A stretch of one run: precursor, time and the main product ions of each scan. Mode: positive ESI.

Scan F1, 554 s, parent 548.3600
489.285:100 104.107:39 548.359:28 488.283:26 105.110:12

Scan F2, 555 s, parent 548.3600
489.245:100 488.249:24 530.396:11 531.250:4

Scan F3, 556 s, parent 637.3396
637.342:100 353.188:91 581.286:85 525.225:19 581.208:14 165.031:12 297.125:10 241.063:7 525.159:6 393.087:6

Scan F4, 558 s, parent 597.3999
219.138:100 597.404:21 579.459:13 580.288:12 524.107:5

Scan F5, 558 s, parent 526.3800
184.073:100 465.235:68 104.107:47 526.377:40 185.077:37 186.078:28 105.110:18 167.980:17 508.366:16

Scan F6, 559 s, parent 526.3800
508.287:100 465.142:86 509.305:12 183.996:11 184.976:6 466.156:6 185.986:5 506.335:4

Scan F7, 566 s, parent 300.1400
283.301:100 264.218:44 240.223:29 242.300:23 258.937:17 143.109:14 159.075:13 126.087:13 139.845:12 212.095:9

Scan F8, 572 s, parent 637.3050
581.134:100 392.991:22 525.088:9 336.954:6 469.019:5

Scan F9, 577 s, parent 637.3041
581.115:100 392.983:65 525.072:23 336.941:23 468.987:18 412.960:9 449.086:6 363.085:5

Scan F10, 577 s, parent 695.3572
677.430:100 635.467:43 621.452:36 678.471:32 457.238:26 639.471:23 647.357:22 338.734:21 565.281:19 676.414:18

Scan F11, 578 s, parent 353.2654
230.082:100 335.215:93 151.122:39 317.190:33 123.069:32 193.177:31 295.240:30 109.083:29 191.063:21 97.055:20

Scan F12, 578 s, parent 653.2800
597.220:100 653.283:80 541.157:33 329.097:9 409.063:7

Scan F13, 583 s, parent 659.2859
641.438:100 642.397:67 650.937:62 460.225:38 640.596:36 328.767:26 574.077:24 459.080:17 623.383:15 571.520:15

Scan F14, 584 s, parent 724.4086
639.136:100 707.368:91 724.399:72 706.185:67 640.168:35 609.631:17 656.439:17 663.787:16 664.475:16 665.703:14

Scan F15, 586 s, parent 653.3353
369.182:100 597.219:66 541.157:34 447.169:32 181.026:25 409.063:9 329.097:8 621.310:6 147.117:4

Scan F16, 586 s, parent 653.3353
369.105:100 597.160:62 447.084:28 541.126:5

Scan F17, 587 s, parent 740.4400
653.268:100 369.127:20 652.594:13

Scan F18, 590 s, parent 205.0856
205.086:100 90.009:5

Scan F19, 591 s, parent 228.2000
211.123:100 193.116:81 175.100:39 210.139:17 151.099:5

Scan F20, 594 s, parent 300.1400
283.239:100 300.140:96 282.204:33 241.034:14 264.255:9 93.990:9 255.305:9 179.107:6 229.171:6 165.133:5

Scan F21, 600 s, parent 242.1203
224.079:100 182.011:55 196.101:28 225.137:25 166.099:14 183.058:10 138.165:9 200.049:8 185.228:7 170.132:5

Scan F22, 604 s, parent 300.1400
283.185:100 282.046:36 240.101:31 258.080:23 268.166:18 135.035:17 265.086:12 167.907:11 264.009:9 240.940:8

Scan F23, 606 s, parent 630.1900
373.064:100 371.109:67 223.020:66 595.072:61 372.090:60 447.152:55 613.201:38 225.037:37 357.150:34 611.658:23

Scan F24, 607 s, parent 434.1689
385.024:100 237.003:30 417.031:21 416.396:8

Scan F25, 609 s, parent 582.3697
431.104:100 526.227:73 375.076:56 487.215:51 470.171:10 525.608:6

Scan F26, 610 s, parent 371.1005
285.010:100 355.070:62 266.999:60 281.051:13 299.062:9 149.045:6

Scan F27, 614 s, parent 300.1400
283.224:100 282.101:92 240.003:61 152.196:17 214.819:16 100.054:14 264.232:13 258.126:13 290.745:11 242.158:11

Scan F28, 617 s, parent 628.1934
371.111:100 223.002:55 445.068:49 611.250:44 610.309:40 355.015:39 593.054:36 542.913:32 569.569:19 415.207:17

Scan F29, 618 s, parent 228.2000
211.115:100 193.077:97 175.131:44 210.258:20

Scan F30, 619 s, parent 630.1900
611.498:100 612.427:87 545.011:80 613.399:76 594.897:71 572.406:38 593.677:37 445.329:31 373.132:30 372.107:29

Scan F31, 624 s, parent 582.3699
526.162:100 565.352:72 564.362:52 431.123:46 375.070:33 487.209:22 523.566:17 547.308:15 522.116:15 524.324:14

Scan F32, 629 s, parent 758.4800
699.235:100 699.897:36 702.342:21 700.823:18 505.246:15 503.117:15 673.354:14 740.545:12 184.037:11 739.556:11

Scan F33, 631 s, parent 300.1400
283.118:100 282.130:79 254.244:34 264.212:24 168.176:21 210.150:13 240.983:11 152.080:9 191.020:9 154.852:8

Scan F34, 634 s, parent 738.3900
548.127:100 720.413:14 721.425:12 680.374:11 653.072:9 229.055:6 664.382:5 454.165:5 702.344:5

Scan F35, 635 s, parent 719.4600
184.073:100 191.143:39 192.146:35 371.162:30 301.141:14 185.077:10 357.145:8 385.179:8 193.150:6 135.081:5

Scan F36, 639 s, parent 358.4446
125.020:100 279.319:97 189.921:90 151.827:87 282.776:86 192.040:80 124.894:78

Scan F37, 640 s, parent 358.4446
340.176:100 341.150:71 284.037:39 270.161:35 297.964:34 137.006:33 271.232:30 317.000:27 266.204:27 300.939:25

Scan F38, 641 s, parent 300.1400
283.195:100 282.302:39 258.164:19 242.122:12 240.171:9 212.086:8 168.067:8 213.024:8 238.955:8 129.974:7

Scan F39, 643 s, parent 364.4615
284.870:100 203.054:8

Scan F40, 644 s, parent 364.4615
347.344:100 346.285:61 304.371:26 307.260:26 277.276:20 305.165:16 306.307:15 251.271:14 328.316:14 111.029:12

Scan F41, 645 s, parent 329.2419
268.214:100 255.071:97 311.125:82 183.044:62 253.048:55 197.149:47 136.897:33 269.149:31 312.255:28 283.210:22

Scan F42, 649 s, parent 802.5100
717.381:100 718.322:46 743.454:39 784.662:39 785.602:32 783.873:31 742.546:24 701.586:22 720.403:21 496.317:18

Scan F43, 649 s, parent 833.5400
219.174:100 552.343:47 770.509:43 163.111:22 355.069:18 184.073:17 362.170:14 356.069:11 468.210:10 334.176:10

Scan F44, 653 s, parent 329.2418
311.234:100 312.232:68 268.172:61 255.056:57 185.914:28 196.947:24 136.942:19 269.262:17 253.000:15 183.008:14

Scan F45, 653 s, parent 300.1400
283.171:100 282.238:47 254.036:32 243.016:19 168.101:16 240.163:16 194.020:14 212.033:13 90.996:12 253.168:12

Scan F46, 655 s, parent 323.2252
305.185:100 263.156:30 209.034:19 265.137:15 287.151:12 235.106:11 277.044:10 281.148:9 249.148:8 122.945:7

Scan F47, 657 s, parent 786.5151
184.073:100 705.463:14 730.375:9 311.296:9 479.315:8 693.403:8 694.606:7 591.080:7 784.668:7 335.079:6

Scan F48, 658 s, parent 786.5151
768.432:100 701.465:76 726.473:60 769.530:53 705.477:36 729.405:34 702.222:34 727.468:30 184.118:28 700.785:27

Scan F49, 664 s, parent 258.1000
241.145:100 197.973:33 188.100:22 223.076:14 186.204:9 106.104:9 229.227:9 164.873:7 211.870:7 172.165:6

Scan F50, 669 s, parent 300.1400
283.124:100 282.030:41 168.146:25 137.065:20 243.203:19 212.232:17 144.069:13 264.091:10 123.096:10 258.256:8

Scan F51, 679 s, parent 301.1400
240.190:100 283.192:44 255.271:8 241.178:6 197.114:5 284.212:4

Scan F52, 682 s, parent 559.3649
541.361:100 523.303:30 503.195:14 540.332:13 447.246:10 279.255:9 319.201:9 550.159:9 461.346:8 417.290:8

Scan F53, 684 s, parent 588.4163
570.515:100 501.233:57 571.504:51 528.227:38 503.110:35 569.722:26 553.292:15 561.800:14 429.985:14 528.940:12

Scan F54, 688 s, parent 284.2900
266.224:100 267.144:86 224.178:31 242.172:27 200.132:22 185.039:17 225.072:16 243.158:15 125.163:11 249.223:11

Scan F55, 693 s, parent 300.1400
283.211:100 282.128:67 245.016:19 241.125:18 240.057:18 199.931:15 168.068:10 221.260:10 136.997:8 236.933:8

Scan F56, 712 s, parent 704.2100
668.952:100 447.077:81 431.049:58 373.044:44 445.011:44 446.025:37 429.138:32 686.588:25 371.163:25 357.055:22

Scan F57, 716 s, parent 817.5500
632.252:100 576.233:98 688.297:16 219.133:10 575.296:5

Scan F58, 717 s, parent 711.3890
653.338:100 283.108:52 626.419:51 597.278:36 626.328:30 369.181:30 339.169:22 302.914:20 393.753:20 201.898:18

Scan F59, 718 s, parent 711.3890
653.216:100 626.235:14 693.266:11 651.070:6

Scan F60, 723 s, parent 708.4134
621.222:100 690.475:13 622.412:13 648.832:11 691.255:7 184.086:6 565.232:5

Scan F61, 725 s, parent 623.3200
623.317:100 434.157:41 433.154:26 435.159:11 147.117:5 244.998:5 378.095:4 377.091:4 148.120:3 295.109:3

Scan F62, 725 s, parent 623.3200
434.044:100 433.054:67 567.160:50 566.156:35 435.059:22 510.098:22 511.093:19 377.975:11 377.012:11 454.012:9

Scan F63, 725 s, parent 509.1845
453.049:100 460.047:16 222.991:11 279.053:8 396.993:5

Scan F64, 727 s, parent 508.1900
459.076:100 237.071:35 453.091:24

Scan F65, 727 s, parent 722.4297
705.477:100 637.329:24 661.837:22 704.314:15 677.492:13 621.282:10 703.387:9 676.334:9 662.662:9 663.320:9

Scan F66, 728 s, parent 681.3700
622.371:100 621.312:27 500.470:14 663.467:13 623.328:12 501.538:10 664.431:8 588.975:8 673.142:7 596.191:7

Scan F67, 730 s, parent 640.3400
623.359:100 622.240:16 371.116:7 341.264:6 415.358:6 555.007:6 327.153:5 195.135:4 580.393:4 555.776:4

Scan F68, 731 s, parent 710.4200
625.368:100 693.471:48 692.636:31 622.379:29 621.325:28 623.275:22 652.375:19 683.344:19 651.114:13 680.076:10

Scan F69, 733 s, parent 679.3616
662.422:100 299.268:87 644.681:39 509.214:35 621.680:35 449.116:26 647.402:26 546.459:25 643.742:24 543.518:24

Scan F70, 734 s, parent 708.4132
621.163:100 623.842:13 689.462:10 649.390:10 209.106:8 613.203:8 650.321:8 623.040:7 556.034:7 592.235:7

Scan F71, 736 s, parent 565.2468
509.135:100 335.123:15 271.154:11 547.335:7 279.039:6 453.087:6 215.048:5 241.207:4 546.538:4

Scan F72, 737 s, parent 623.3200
623.317:100 434.157:45 433.154:29 435.159:11 511.192:11 272.209:8 271.206:7 147.117:6 273.212:6 377.091:6

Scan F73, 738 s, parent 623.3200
567.217:100 511.168:33 566.264:28 510.183:17 434.144:13 336.184:10 337.171:9 272.188:8 433.120:8 273.202:6

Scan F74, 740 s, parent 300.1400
244.267:100 283.176:93 282.278:78 218.043:18 112.103:12 254.160:11 286.276:8 113.152:8 168.091:7 263.984:6

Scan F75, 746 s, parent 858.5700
773.255:100 840.467:96 858.582:51 774.069:48 822.506:34 720.304:26 799.700:25 823.386:22 675.439:20 505.229:17

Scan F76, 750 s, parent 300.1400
283.228:100 282.264:85 237.206:17 245.117:6 127.092:5 256.114:5 191.023:4

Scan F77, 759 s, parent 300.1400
300.137:100 283.171:49 282.271:27 240.083:14 242.270:9 258.143:7 268.178:7 254.148:7 211.239:7 165.075:6

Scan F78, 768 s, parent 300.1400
282.285:100 283.128:71 264.937:30 266.112:29 239.916:14 225.101:13 97.131:12 176.143:11 209.187:10 109.095:10

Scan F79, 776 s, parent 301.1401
240.210:100 283.157:20 284.171:14 245.184:9 259.263:6 227.169:5

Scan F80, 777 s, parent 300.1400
283.146:100 282.117:71 268.880:16 265.134:16 272.028:14 214.957:12 266.300:11 197.228:10 205.234:10 209.978:8

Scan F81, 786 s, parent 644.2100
357.065:100 355.068:90 168.218:87 492.120:84 321.829:84 494.895:79 474.247:77 119.071:73 486.503:72 300.910:69

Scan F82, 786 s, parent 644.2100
595.133:100 627.520:51 373.091:44 447.131:42 626.460:34 609.151:31 371.135:27 357.032:19 356.098:18 355.119:17

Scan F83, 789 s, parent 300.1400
283.224:100 282.219:31 123.011:17 240.145:14 218.091:14 168.139:13 144.993:13 156.076:10 264.224:10 222.142:8

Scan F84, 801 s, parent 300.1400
300.137:100 283.199:41 282.199:27 200.092:11 168.102:11 254.138:11 245.155:7 142.096:5 258.057:5 223.089:5

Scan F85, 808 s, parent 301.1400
240.223:100 245.091:13 284.286:11 255.186:9 241.017:8 128.935:7 265.283:7 189.116:7 255.807:6 185.195:5

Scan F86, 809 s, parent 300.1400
283.282:100 240.094:34 243.143:13 244.834:12 204.030:10 214.877:9 253.254:9 226.164:9 210.114:7 147.195:6

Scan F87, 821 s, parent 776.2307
355.070:100 184.073:93 341.017:34 281.052:29 285.010:23 299.061:20 223.063:20 359.028:18 266.998:14 149.045:11

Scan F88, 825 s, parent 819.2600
283.009:100 284.900:40 559.387:38 537.419:34 801.463:28 800.808:23 760.319:22 283.882:22 802.191:19 759.616:17

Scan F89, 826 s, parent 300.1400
283.021:100 258.165:26 245.219:14 255.024:13 282.187:10 111.096:10 170.052:9 268.145:8 226.210:7 164.208:7

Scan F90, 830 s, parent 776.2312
184.073:100 355.071:40 439.284:27 341.019:18 281.050:13 299.062:10 223.064:8 359.027:7 266.998:6 357.144:6

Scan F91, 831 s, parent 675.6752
184.073:100 185.077:27 186.078:13

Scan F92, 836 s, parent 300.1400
282.234:100 283.173:39 240.256:24 264.223:23 123.110:17 194.115:16 167.939:16 203.052:12 112.059:11 266.265:10

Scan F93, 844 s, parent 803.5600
219.109:100 220.105:75 786.430:28 221.121:18 785.780:17 730.400:7 203.076:6 204.056:5 784.663:5 729.777:4

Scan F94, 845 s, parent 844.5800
788.324:100 785.495:19 787.561:17 732.449:7 789.039:5 786.645:5

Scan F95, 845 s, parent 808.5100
808.515:100 370.174:34 589.345:28 371.177:25 152.007:14 588.342:11 590.348:8 219.175:8 241.157:8 220.178:4

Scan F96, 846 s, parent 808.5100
589.302:100 370.185:53 588.359:43 371.150:37 590.251:20 241.115:9 242.131:5 372.137:5

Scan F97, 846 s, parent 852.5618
634.333:100 834.513:36 768.212:34 416.271:27 635.449:21 794.619:17 646.471:15 590.414:12 767.389:12 793.597:11

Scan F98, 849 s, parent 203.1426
161.144:100 185.089:88 188.082:75 143.051:55 170.055:54 157.070:52 147.106:49 133.113:43 119.105:24 134.917:24

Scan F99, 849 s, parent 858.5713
640.173:100 822.320:74 604.224:50 422.068:47 840.644:41 798.536:29 774.226:19 800.499:19 799.497:17 839.871:17

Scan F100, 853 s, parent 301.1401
283.270:100 245.150:87 284.230:56 123.042:40 227.167:39 213.171:36 171.057:31 255.208:30 282.253:27 181.116:23

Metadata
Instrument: LTQ Velos ETD
Run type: pooled QC
Method: LC-MS/MS lipidomics, positive mode
Title: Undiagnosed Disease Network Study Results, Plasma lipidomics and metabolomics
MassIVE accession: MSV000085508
